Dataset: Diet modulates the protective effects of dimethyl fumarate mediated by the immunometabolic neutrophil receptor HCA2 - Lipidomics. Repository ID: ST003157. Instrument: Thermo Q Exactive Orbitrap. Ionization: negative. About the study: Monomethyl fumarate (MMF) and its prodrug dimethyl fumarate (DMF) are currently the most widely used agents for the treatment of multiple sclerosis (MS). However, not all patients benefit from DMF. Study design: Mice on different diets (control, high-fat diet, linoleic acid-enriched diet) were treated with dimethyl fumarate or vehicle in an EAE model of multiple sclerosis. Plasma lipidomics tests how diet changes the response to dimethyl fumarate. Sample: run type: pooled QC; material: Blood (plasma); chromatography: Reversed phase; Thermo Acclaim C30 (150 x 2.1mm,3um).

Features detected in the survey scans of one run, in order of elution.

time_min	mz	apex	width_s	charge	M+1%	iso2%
36.75	548.942	7.0e4	282	-	-	-
36.75	1228.814	6.2e4	12	-	-	-
36.75	398.951	5.6e4	10	-	-	-
36.75	668.843	5.1e4	18	-	-	-
36.75	1188.802	4.8e4	9	-	-	-
36.75	1288.763	4.6e4	9	-	-	-
36.75	740.849	4.6e4	12	-	-	-
36.75	736.830	4.0e4	26	-	-	-
36.75	600.856	3.9e4	22	-	-	-
36.75	804.818	3.8e4	57	-	-	-
36.80	329.031	2.0e5	6	-	-	-
36.80	351.013	9.3e4	6	-	-	-
36.80	1102.789	7.3e4	9	-	-	-
36.83	698.875	1.1e5	15	-	-	-
36.83	766.862	8.4e4	11	-	-	-
36.83	630.887	8.1e4	11	-	-	-
36.83	834.850	7.9e4	9	-	-	-
36.83	902.839	7.2e4	9	-	-	-
36.83	780.878	4.6e4	6	-	-	-
36.83	848.867	4.5e4	6	-	-	-
36.83	712.892	3.3e4	8	-	-	-
36.85	1091.862	3.8e4	6	-	-	-
36.85	751.923	3.6e4	12	-	-	-
36.85	819.911	3.6e4	9	-	-	-
36.85	615.947	3.6e4	14	-	-	-
36.85	916.854	3.3e4	13	-	-	-
36.87	498.786	4.7e4	4	-	-	-
36.87	512.802	4.6e4	15	-	-	-
36.87	497.815	4.2e4	15	-	-	-
36.87	683.935	4.0e4	11	-	-	-
36.87	887.899	3.8e4	7	-	-	-
36.87	1065.865	3.5e4	6	-	-	-
36.87	394.892	3.3e4	6	-	-	-
36.90	547.960	3.4e4	24	-	-	-
36.95	674.729	5.1e4	17	1	18	-
36.95	650.872	3.4e4	27	-	-	-
36.97	469.784	1.1e5	6	1	14	-
36.97	483.800	1.0e5	6	-	-	-
36.97	660.713	3.4e4	17	-	-	-
37.08	413.794	3.6e4	17	-	-	-
37.77	469.783	6.5e4	5	-	-	-
37.77	483.799	5.3e4	5	-	-	-
